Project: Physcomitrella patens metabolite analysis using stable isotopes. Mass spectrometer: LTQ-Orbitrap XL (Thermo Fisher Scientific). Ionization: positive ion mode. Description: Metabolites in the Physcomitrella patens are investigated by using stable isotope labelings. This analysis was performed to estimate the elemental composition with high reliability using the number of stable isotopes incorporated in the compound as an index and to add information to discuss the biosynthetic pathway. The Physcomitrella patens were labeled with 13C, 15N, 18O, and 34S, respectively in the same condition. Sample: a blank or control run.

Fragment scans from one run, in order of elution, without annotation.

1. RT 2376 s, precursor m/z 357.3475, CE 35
(339.3058,7),(296.3547,100)

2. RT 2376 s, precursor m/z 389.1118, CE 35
(371.1757,14),(342.9919,7),(296.9915,100),(223.0973,5),(166.8909,5),(149.1434,8),(136.0941,5),(135.0793,8)

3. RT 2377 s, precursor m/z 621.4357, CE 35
(605.2397,8),(603.2453,19),(593.4034,10),(576.0401,100),(575.2040,89),(573.7307,9),(523.4972,7),(496.3216,89),
(365.4232,7),(335.1236,7)

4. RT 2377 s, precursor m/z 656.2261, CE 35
(592.5651,14),(444.8755,34),(429.1440,8),(370.8704,100),(355.1133,59),(296.9480,4),(281.1165,6),(266.9844,11),
(223.0558,27),(207.1318,12)

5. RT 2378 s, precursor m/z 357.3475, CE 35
(339.2456,7),(297.3577,21),(296.3185,100),(268.0692,5)

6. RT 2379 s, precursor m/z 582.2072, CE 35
(518.8780,10),(370.9660,100),(355.0618,16)

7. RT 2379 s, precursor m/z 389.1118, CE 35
(371.2408,13),(343.0576,6),(325.1755,5),(297.0452,100),(281.1087,5),(223.1761,7),(166.8616,7),(149.0329,9),
(135.0384,5)

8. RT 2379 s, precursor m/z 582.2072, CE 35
(537.5342,4),(519.6802,20),(372.0740,100),(371.0596,56),(356.2751,16),(355.0518,9),(223.1535,4)

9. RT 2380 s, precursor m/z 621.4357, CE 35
(612.8198,12),(602.9930,9),(599.7435,19),(580.6083,10),(576.3159,46),(575.5384,89),(558.0301,23),(496.3976,100),
(441.6804,12),(276.2261,11)

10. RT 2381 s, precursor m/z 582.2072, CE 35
(519.0317,11),(372.0504,14),(370.9650,100),(355.0815,12),(223.1619,5)

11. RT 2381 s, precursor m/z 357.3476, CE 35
(339.2889,100),(315.2358,5),(287.0629,6),(269.1036,57),(268.3001,9),(267.2382,13),(263.3004,22)

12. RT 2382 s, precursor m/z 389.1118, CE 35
(370.9992,18),(343.1593,9),(325.0049,5),(296.9329,100),(223.1484,6),(167.0440,7),(149.1585,14),(137.1022,4),
(136.0502,5),(135.0337,7)

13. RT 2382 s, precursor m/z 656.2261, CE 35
(593.1098,7),(592.4029,6),(444.9517,38),(429.0958,8),(371.0014,100),(355.1474,54),(281.2375,6),(267.0284,11),
(223.1357,21),(207.1559,13)

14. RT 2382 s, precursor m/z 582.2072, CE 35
(519.8030,16),(371.9491,100),(370.9505,59),(356.0806,14),(355.0312,12)

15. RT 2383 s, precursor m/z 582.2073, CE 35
(518.9764,10),(371.9786,13),(370.9287,100),(355.1102,11)

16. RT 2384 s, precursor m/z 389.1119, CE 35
(370.9882,19),(343.1078,7),(325.0891,7),(296.9348,100),(223.1588,4),(166.8015,9),(149.1297,8),(135.0886,5)

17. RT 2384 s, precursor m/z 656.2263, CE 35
(592.5568,22),(445.1414,41),(429.0986,12),(371.0328,100),(355.1365,69),(297.0529,6),(267.1819,14),(223.1562,27),
(207.1665,14),(191.0886,7)

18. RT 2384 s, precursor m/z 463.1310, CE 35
(444.9267,100),(434.3222,19),(421.8412,41),(417.0563,19),(400.1260,22),(399.1978,22),(209.1665,18),(207.1937,18),
(195.1471,16),(193.1194,44)

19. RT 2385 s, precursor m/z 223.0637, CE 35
(209.0382,8),(207.0938,100)

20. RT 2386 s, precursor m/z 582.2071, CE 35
(518.7933,13),(371.9576,16),(370.9963,100),(355.0754,12),(223.1257,5)

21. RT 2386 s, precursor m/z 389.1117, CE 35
(371.1094,15),(343.1960,6),(324.9864,5),(296.9095,100),(223.1178,5),(166.8763,6),(149.1390,11),(136.0533,4),
(135.1242,6)

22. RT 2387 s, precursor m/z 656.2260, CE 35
(592.7971,19),(444.9764,45),(428.8245,4),(388.8168,5),(370.9229,100),(355.1651,58),(297.0687,8),(267.1078,20),
(223.0548,30),(207.0080,15)

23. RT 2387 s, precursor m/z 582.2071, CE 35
(537.1037,4),(519.9899,14),(371.9382,100),(370.8622,55),(356.0298,15),(355.0561,7),(224.1693,5)

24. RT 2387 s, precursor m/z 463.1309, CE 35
(444.8942,100),(422.2542,22),(417.9445,17),(416.7254,19),(399.1376,24),(371.0697,15),(343.2948,12),(209.1586,13),
(207.0403,25),(195.0552,10)

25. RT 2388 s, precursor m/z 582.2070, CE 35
(518.7944,11),(372.0317,15),(370.9997,100),(355.1184,11),(223.0684,5)

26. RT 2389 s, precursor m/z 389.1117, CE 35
(371.2541,17),(343.0825,7),(324.9787,6),(296.9873,100),(223.0351,5),(167.0140,6),(149.1685,12),(136.0280,5),
(135.0147,6)

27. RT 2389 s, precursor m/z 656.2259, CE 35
(638.4836,5),(637.7913,5),(592.9972,20),(444.9039,47),(428.9401,8),(370.9958,100),(355.1455,82),(267.1227,18),
(223.1477,29),(207.1915,17)

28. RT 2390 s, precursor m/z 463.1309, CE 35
(445.0534,75),(444.4513,39),(421.7383,26),(400.4615,26),(399.1867,100),(209.2124,28),(208.0450,28),(207.1552,30),
(194.1691,23),(193.1012,46)

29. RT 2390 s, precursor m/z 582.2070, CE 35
(537.0621,7),(519.8305,17),(372.0629,100),(370.9376,51),(356.1095,18),(355.0876,9),(224.1187,4)

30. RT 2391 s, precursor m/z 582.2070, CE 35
(518.9329,13),(371.9642,15),(370.9377,100),(355.0856,12)

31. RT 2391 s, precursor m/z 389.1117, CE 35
(371.0938,20),(343.2820,5),(325.1340,7),(296.9825,100),(281.0857,4),(223.1413,5),(166.9823,7),(149.1129,11),
(135.0753,7)

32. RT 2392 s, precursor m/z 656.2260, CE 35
(592.7158,15),(444.9760,39),(429.1052,5),(370.9420,100),(355.1172,60),(297.0072,8),(281.0838,4),(267.1198,17),
(223.0161,26),(207.0876,17)

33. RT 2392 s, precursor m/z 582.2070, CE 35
(520.0700,11),(519.2460,5),(372.0550,100),(371.0170,59),(356.1586,20),(355.0823,9)

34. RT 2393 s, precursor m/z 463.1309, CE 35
(445.1399,100),(444.3307,20),(421.9888,41),(417.1754,20),(400.2477,29),(399.1791,39),(381.2278,30),(325.1714,19),
(208.2610,20),(193.1418,21)

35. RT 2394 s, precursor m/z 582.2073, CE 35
(518.7215,12),(372.0020,14),(370.9195,100),(355.0247,12),(223.1627,5)

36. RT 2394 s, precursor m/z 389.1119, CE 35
(370.9738,16),(343.0241,7),(325.1065,10),(297.0415,100),(223.1293,6),(166.8959,8),(149.0920,15),(135.1579,7)

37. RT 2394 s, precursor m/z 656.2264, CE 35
(592.6258,13),(445.0706,44),(428.9482,10),(371.1346,100),(355.1740,55),(296.9776,7),(267.0915,10),(223.0962,23),
(207.1668,15),(191.0130,5)

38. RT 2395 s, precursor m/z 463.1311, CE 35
(444.9506,100),(427.0948,13),(417.2255,34),(399.0111,22),(223.1565,12),(209.1761,16),(208.2158,18),(207.1142,20),
(195.0752,16),(194.0510,14)

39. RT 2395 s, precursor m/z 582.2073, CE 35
(519.8892,18),(372.0529,100),(370.9843,53),(356.0414,13),(355.1346,8),(223.1156,6)

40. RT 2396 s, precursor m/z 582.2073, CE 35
(518.9677,10),(371.9943,15),(370.9782,100),(355.0511,13)

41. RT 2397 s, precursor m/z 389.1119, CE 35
(371.0023,19),(342.9079,6),(325.0192,5),(296.9448,100),(223.1249,4),(166.9820,9),(149.0731,11),(136.0814,4),
(135.1044,7)

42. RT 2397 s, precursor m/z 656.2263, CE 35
(610.8486,5),(592.7330,24),(444.9520,44),(429.0498,14),(370.9182,100),(355.0536,50),(267.1121,15),(223.1546,24),
(207.1055,11),(191.1564,5)

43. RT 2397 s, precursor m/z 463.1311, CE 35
(445.1295,100),(444.5080,50),(418.1910,23),(417.0162,30),(400.0674,23),(209.0448,34),(208.0501,27),(206.9849,32),
(194.1076,21),(193.1684,29)

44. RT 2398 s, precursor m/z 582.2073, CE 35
(537.2939,6),(519.9644,16),(519.1153,4),(372.0643,100),(371.0620,54),(356.1107,12),(355.1661,12),(223.1711,4)

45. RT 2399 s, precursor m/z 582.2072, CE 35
(518.8178,12),(371.9769,13),(370.9883,100),(355.1113,12),(223.1480,5)

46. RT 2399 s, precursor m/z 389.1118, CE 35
(370.9830,22),(343.0663,7),(325.0611,5),(297.0438,100),(223.1236,6),(166.8989,8),(149.0016,11),(135.1470,6)

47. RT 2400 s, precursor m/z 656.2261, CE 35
(592.5641,24),(444.9633,40),(428.9678,13),(370.9843,100),(355.0273,56),(281.2259,12),(267.0682,8),(223.1298,21),
(207.1323,15),(191.1178,5)

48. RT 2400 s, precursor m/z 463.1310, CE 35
(445.0085,100),(422.0155,17),(417.0789,20),(400.1548,24),(398.9001,20),(381.1922,16),(208.1664,20),(195.1022,16),
(194.1781,30),(193.1763,21)

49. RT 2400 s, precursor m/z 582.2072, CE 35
(519.9210,22),(372.0745,100),(371.0560,61),(356.0630,15),(355.0663,6),(223.1223,5)

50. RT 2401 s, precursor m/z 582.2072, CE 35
(518.8481,12),(372.0715,14),(370.9808,100),(355.0703,14),(223.0606,4)

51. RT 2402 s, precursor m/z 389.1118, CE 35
(370.9792,21),(343.1235,5),(325.0049,6),(296.9393,100),(223.1608,4),(166.9010,10),(149.1249,14),(136.0947,4),
(135.1211,8)

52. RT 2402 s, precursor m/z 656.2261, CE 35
(637.8525,6),(592.5805,19),(444.9874,39),(428.9819,9),(371.0206,100),(355.0972,69),(297.1182,5),(267.0292,7),
(223.1364,21),(207.0306,11)

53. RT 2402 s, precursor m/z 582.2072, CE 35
(519.7958,10),(372.0635,100),(370.9727,48),(356.1594,14),(355.0653,5)

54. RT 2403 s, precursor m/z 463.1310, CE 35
(448.1958,20),(445.2956,100),(444.6929,64),(421.8834,37),(400.2911,31),(399.3362,30),(371.0179,22),(208.0419,23),
(207.0539,23),(195.0278,21)

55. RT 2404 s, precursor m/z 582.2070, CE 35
(518.7954,13),(372.0391,15),(370.9988,100),(355.1252,15),(223.2049,4)

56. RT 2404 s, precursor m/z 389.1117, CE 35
(370.9714,18),(342.9587,10),(325.0569,8),(296.9370,100),(223.0914,10),(167.0500,5),(149.0301,12)

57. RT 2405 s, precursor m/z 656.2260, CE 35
(592.8072,17),(592.1989,5),(444.9683,45),(429.0631,12),(371.0022,100),(355.1159,67),(281.1257,11),(267.0805,13),
(223.0941,22),(207.1201,12)

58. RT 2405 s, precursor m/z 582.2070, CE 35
(536.9876,5),(519.8780,19),(371.9297,100),(371.0891,61),(356.0400,19),(355.0238,11),(222.9304,6)

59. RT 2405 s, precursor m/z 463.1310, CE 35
(445.3479,100),(422.1285,55),(416.9104,23),(226.1245,21),(209.2035,43),(208.1340,64),(207.0261,67),(195.1043,28),
(194.1965,55),(192.9909,65)

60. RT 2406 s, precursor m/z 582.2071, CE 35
(518.9261,10),(371.9997,15),(370.9401,100),(355.1219,11),(223.1172,5)
